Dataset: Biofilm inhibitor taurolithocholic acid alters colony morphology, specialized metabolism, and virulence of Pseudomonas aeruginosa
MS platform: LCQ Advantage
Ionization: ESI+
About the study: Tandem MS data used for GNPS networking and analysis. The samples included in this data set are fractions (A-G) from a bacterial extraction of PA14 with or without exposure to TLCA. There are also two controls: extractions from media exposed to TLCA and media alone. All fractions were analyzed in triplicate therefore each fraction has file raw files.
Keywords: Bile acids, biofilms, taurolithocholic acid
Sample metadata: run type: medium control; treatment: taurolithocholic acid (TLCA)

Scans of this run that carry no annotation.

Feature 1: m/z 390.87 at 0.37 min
148.86|10000 278.62|8384 166.67|4314 260.34|1610 112.56|455 165.90|244 257.74|166 358.76|114

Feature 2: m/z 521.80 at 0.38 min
522.00|10000 497.88|7493 449.76|5799 477.83|4774 298.51|3551 269.86|3283 299.51|2871 377.84|2191 358.42|1972 502.90|1914 304.98|1696 315.29|1521 409.26|1255 226.64|855

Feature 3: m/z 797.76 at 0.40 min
672.41|10000 649.42|7852 616.59|5405 585.32|3700 707.34|2413 578.56|1782 574.92|1781 529.18|1768 611.84|1584 526.78|1337

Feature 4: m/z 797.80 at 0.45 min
797.95|10000 711.37|6623 664.38|4959 554.52|3060 667.11|1832 461.04|1783 769.01|1365 515.06|1135

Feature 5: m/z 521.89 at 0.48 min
521.92|10000 409.24|4782 505.85|3589 416.63|2596 282.12|2569 513.20|2422 388.76|2233 278.70|1950 503.00|1828 380.96|1799 405.79|1772 298.46|1680 406.99|1223 263.20|1090 396.66|813 489.69|632 351.53|582 395.43|508

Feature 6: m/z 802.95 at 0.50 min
803.15|10000 714.83|2362 740.01|1990 345.10|1716 708.03|1356 647.92|1316 356.11|1108 759.01|980 645.76|785 783.72|524

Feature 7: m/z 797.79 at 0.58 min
488.57|10000 679.21|6675 634.75|4702 798.09|3858 764.22|3222 698.01|2834 455.19|2799 683.83|2447 617.03|2391 585.03|2276 551.93|2091 780.15|1096

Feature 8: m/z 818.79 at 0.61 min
819.18|10000 405.12|8363 537.22|4732 800.04|3740 539.92|2754 768.54|2618 816.89|2540 491.86|2218 787.32|1513 656.48|773 716.14|736

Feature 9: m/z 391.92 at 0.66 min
278.61|10000 148.87|7202 260.35|4785 166.67|2612 259.17|588 112.53|586 279.78|178

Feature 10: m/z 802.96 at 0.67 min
444.04|10000 689.83|9850 402.96|8871 803.30|7859 577.83|6629 682.02|6449 536.62|6103 784.35|5157 696.44|2820

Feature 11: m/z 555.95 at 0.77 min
555.97|10000 536.96|2867 497.60|1749 483.29|1746 372.65|1708 442.47|1641 283.01|1204 422.65|1061 308.62|791 307.52|756 440.06|643 404.75|619 435.23|448

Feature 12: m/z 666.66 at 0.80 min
666.74|10000 533.88|4397 332.62|4158 633.56|2561 438.96|2183 648.44|1587 258.14|1117 500.39|973

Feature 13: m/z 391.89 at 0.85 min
278.64|10000 148.88|8354 260.38|5801 166.63|3625 112.59|775 259.17|489 257.99|277 277.57|164 149.87|157

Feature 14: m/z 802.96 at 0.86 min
802.96|10000 801.29|4920 784.30|4701 686.09|3834 348.89|3110 298.49|2716 756.13|2432 709.35|1481 770.13|1227 428.15|668 785.84|483

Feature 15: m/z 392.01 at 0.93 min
278.63|10000 148.88|7603 260.58|3904 166.69|3101 259.94|2114 279.66|292 258.17|289 259.14|272 277.38|254 112.62|242 149.89|186 261.38|113

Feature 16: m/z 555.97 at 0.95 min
310.07|10000 555.95|10000 537.89|8710 554.14|7705 460.22|5334 344.22|4841 298.20|4704 423.65|3742 390.19|2447 243.91|2096 539.35|1699

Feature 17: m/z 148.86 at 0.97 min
148.89|10000 129.36|185 123.16|184 130.67|137 147.15|100 100.05|59

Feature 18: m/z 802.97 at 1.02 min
803.00|10000 690.46|9396 428.34|9154 784.49|7163 621.87|5782 767.13|5479 640.37|4329 684.08|2286 769.89|1169

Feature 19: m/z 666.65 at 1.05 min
415.80|10000 647.93|7373 608.14|7204 666.56|6221 420.86|5436 553.89|5220 441.11|5086 278.66|4323 630.04|4321 548.97|2547 551.12|2134 582.50|1021

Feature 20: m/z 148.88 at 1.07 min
148.83|10000 131.02|380 106.70|163 120.68|151 93.82|136 114.20|133 85.86|121 129.84|89

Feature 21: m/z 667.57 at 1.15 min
667.32|10000 353.04|3628 384.87|2720 565.63|2203 585.72|2200 643.90|2043 646.99|1892 180.53|1722 631.01|1442 567.34|1284 402.97|1106 649.08|1042 667.95|886 578.95|446

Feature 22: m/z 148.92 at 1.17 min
148.85|10000 121.94|444 130.82|266 85.56|202 121.05|149 132.67|146 106.94|52

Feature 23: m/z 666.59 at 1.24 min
610.40|10000 643.98|6272 622.35|4254 636.44|4174 419.80|3866 426.53|2984 510.92|2460 666.23|2283 591.46|2181 486.08|1618 467.90|767

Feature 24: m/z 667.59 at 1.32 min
667.55|10000 510.85|4061 372.95|3531 495.97|3293 648.89|3171 603.25|1716 486.70|1383 496.69|1029

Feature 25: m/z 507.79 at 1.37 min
507.92|10000 367.48|3014 490.79|2947 488.70|2017 473.88|1696 391.81|1504 394.82|814 300.35|796 393.14|679 449.51|671 492.11|615 150.69|462

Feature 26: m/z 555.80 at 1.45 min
555.96|10000 443.97|2780 326.94|2551 310.05|2371 327.86|2152 343.89|1829 346.01|1772 425.85|1771 225.97|1711 314.97|1384 528.35|997 538.42|846 539.07|740 536.84|707

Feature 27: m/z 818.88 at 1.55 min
587.85|10000 540.34|5958 329.47|5208 772.18|4308 758.08|3795 629.96|3792 718.14|3170 767.82|3003 713.56|2727 730.50|2359 703.88|2119 819.00|1849 800.38|1606 427.84|1174

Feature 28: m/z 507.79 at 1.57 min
507.89|10000 489.11|8383 464.10|4289 367.02|3483 447.17|3477 468.69|2889 301.32|2628 395.74|2510 478.33|2496 393.01|2322 397.69|2298 292.78|2001 391.06|1869 300.38|1858 337.80|1572 448.16|1512 490.67|1462 244.49|1442

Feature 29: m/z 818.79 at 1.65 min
818.52|10000 610.75|8872 754.59|8579 678.13|4890 701.19|3977 354.47|2817 280.92|2057 801.08|1760 707.12|1559 749.42|470

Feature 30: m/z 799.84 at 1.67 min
628.15|10000 769.95|8767 626.68|7168 701.34|7095 592.81|6970 490.68|5780 766.93|5487 712.98|5352 782.64|4333 781.32|4102 578.78|3988

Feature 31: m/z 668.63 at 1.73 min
668.88|10000 650.08|4042 420.15|3119 354.91|1947 667.11|1613 632.65|1462 295.54|1366 624.88|1355 617.73|1342 555.76|1193 386.20|795 622.10|704

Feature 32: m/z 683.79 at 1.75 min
428.56|10000 358.53|1930 357.66|1246 595.95|1005 354.46|784 655.87|742 582.98|732 224.65|711 299.45|689 298.00|657 640.11|595 664.99|580 257.99|490 488.46|360 325.23|353

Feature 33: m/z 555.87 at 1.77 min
556.16|10000 544.69|3595 433.93|3313 413.59|2450 510.69|2374 359.64|2166 275.94|1812 459.97|1746 405.50|1725 423.73|1500 480.26|1229 361.99|1114 481.37|715 523.90|590 301.05|579 442.21|312

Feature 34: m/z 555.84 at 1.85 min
556.09|10000 440.74|5962 523.91|5955 405.59|5486 423.67|5255 389.78|4330 545.85|3766 338.89|3148 480.05|2264 268.27|1915 302.37|1892 473.97|1766 511.26|1697 327.79|1117 244.86|1048 526.47|903 424.97|781 282.02|730

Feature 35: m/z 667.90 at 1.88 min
625.62|10000 622.09|8365 227.01|7009 533.64|4987 580.42|3411

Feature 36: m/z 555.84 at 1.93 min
556.21|10000 405.17|3023 468.60|2128 554.18|1704 423.84|1261 526.12|909 325.89|822 359.74|789 166.21|749 328.02|610 439.75|521 524.56|519 419.00|499 522.13|422 326.65|419 397.26|322

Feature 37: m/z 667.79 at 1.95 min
668.04|10000 433.94|5443 625.29|2817 325.82|2744 579.18|1803 618.57|1752 333.27|1640 619.87|507

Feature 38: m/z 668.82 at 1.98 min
669.00|10000 650.12|2419 557.04|1473 382.76|1456 566.62|891 426.56|511 548.82|479 654.04|398 485.96|352 360.97|351

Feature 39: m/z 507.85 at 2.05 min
508.06|10000 488.44|2927 451.41|2771 392.69|2057 376.90|2006 462.98|1935 325.66|1670 490.03|1247 246.49|983 397.97|762 236.82|563 460.63|561 443.75|521 461.85|328 491.99|301 296.67|257

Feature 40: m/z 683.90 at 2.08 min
428.69|10000 358.47|5273 684.03|2966 354.74|2198 284.35|1660 372.70|1193 651.56|892 238.30|663 444.66|456 342.52|439 446.20|421 594.94|373 340.64|224 583.25|179 400.92|159

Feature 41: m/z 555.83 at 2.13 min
390.67|10000 423.79|4059 327.12|2810 310.35|1495 523.13|1358 389.15|1265 422.82|1244 498.28|1189 260.05|998 348.87|849 510.82|716 405.82|714 470.75|677 325.82|567 291.17|550 352.49|538 509.44|510 157.11|463

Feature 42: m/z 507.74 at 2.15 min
508.11|10000 474.65|5675 382.57|4329 279.88|1901 267.87|1694 396.19|1141 448.13|991

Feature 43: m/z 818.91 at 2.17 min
622.63|10000 817.00|1381 784.26|1267 757.29|1264 701.16|1263 507.57|840 691.97|821 801.10|667

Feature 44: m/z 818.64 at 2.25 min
818.47|10000 800.68|6858 579.25|2112 687.44|2030 548.11|1995 544.73|1903 785.88|1286 420.60|707 705.44|584

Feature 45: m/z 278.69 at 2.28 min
166.62|10000 148.81|1967 278.97|1389 260.75|782 231.75|450 165.77|445 204.66|442 116.58|349 180.37|308 135.42|254 202.59|243 246.62|221 162.98|188 190.80|169 251.02|148 119.78|145 222.37|137 203.85|134

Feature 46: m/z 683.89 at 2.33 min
428.74|10000 358.39|3054 354.81|1119 460.31|821 683.52|759 372.51|733 386.45|414 444.62|384 298.58|248 284.54|182 238.55|178 294.83|159 370.66|114

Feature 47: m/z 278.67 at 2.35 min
166.67|10000 148.80|3235 278.96|2632 204.65|1205 259.63|1020 165.87|742 147.16|637 218.72|530 208.00|522 275.77|493 170.77|373 163.06|353 111.05|313 249.63|268 246.80|223 112.33|219 260.47|160 261.47|118

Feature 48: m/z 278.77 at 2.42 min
166.63|10000 278.93|3508 148.96|3398 204.47|3005 270.58|1282 232.82|924 259.73|848 260.59|841 180.43|737 249.91|681 122.75|575 147.12|479 201.99|428 186.70|281 263.68|253 162.92|240

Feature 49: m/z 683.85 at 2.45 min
428.73|10000 358.49|2834 354.79|1199 372.47|1145 460.40|1100 683.84|450 386.47|409 444.66|406 459.38|305 342.48|230 370.73|230 356.39|211 298.68|209 284.58|195 238.61|193 312.52|176 324.87|129 488.55|111

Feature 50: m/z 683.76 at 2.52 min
428.74|10000 358.43|3894 460.20|1141 354.81|1022 372.49|808 298.46|595 284.57|345 386.32|299 444.70|296 340.80|208 356.82|206 342.32|199 446.54|187 294.63|165 390.23|153 370.64|147 238.34|137 224.69|132

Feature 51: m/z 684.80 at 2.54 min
428.77|10000 354.71|2287 358.34|864 460.41|836 386.34|665 685.00|604 429.85|598 312.50|543 387.23|361 400.20|303 359.41|237 284.50|228 372.66|219 298.62|208 459.28|202 347.09|161 372.00|139 444.88|137

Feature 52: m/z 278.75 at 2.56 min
278.93|10000 166.71|8670 148.81|2909 204.47|2348 242.73|999 249.87|969 260.85|747 180.59|681 112.31|676 165.92|662 246.59|526 241.72|492 162.78|423 214.76|290 209.08|261 150.57|227 194.64|156 149.43|152

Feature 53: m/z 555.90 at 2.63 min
556.15|10000 390.68|2600 311.55|2281 326.87|2147 395.11|1680 325.53|1561 477.17|1467 537.25|1353 511.28|1293 366.94|1260 411.69|1181 371.17|1064 211.82|1035 483.81|945 539.27|860 460.14|842 545.58|786 523.76|701

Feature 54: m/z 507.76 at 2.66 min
395.72|10000 391.72|6019 508.01|5551 381.44|5093 351.44|4407 451.97|3710 394.74|3625 289.85|3235 463.99|3156 506.03|2791 220.99|2422 489.39|2366 475.22|1784 493.27|1777 385.52|1448 418.29|1184 475.95|1172 417.04|1086

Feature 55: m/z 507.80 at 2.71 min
395.79|10000 381.35|8567 337.12|6315 391.71|6033 508.06|5704 351.55|4772 394.89|3971 475.86|2656 489.91|2363 307.43|2117 497.59|1934 481.08|1877 488.85|1558 409.68|1531 478.13|1394 319.70|1340 474.99|1298 239.76|1236

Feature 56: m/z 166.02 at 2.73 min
119.84|10000 165.75|9126 148.64|1117 74.72|327 147.59|213 120.76|203

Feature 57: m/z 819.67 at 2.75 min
819.27|10000 802.19|6626 729.73|5288 788.04|4419 660.59|4351 316.47|4348 597.02|2988 785.60|2949 810.12|2527 775.21|2355 576.15|2323 801.14|2302 473.33|2064 653.14|1880 612.26|1868 721.55|1830 731.08|1825 414.72|1697

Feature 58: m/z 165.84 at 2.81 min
119.84|10000 165.74|5596 148.67|1069 74.74|299 147.72|188 73.71|100

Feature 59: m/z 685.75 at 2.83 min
429.78|10000 428.84|6544 430.76|2972 358.46|2202 359.40|1099 354.77|825 445.61|786 461.62|778 355.73|721 460.71|614 372.04|532 667.61|439 360.47|376 459.88|297 372.69|294 298.65|292 285.55|264 386.46|256

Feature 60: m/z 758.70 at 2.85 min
502.65|10000 298.47|9521 428.67|5459 280.87|2301 358.46|2025 312.32|1395 297.77|1201 354.83|1151 503.69|1056 282.28|933 296.94|804 460.95|742 266.80|726 740.67|645 429.93|531 357.82|499 299.45|492 414.75|469
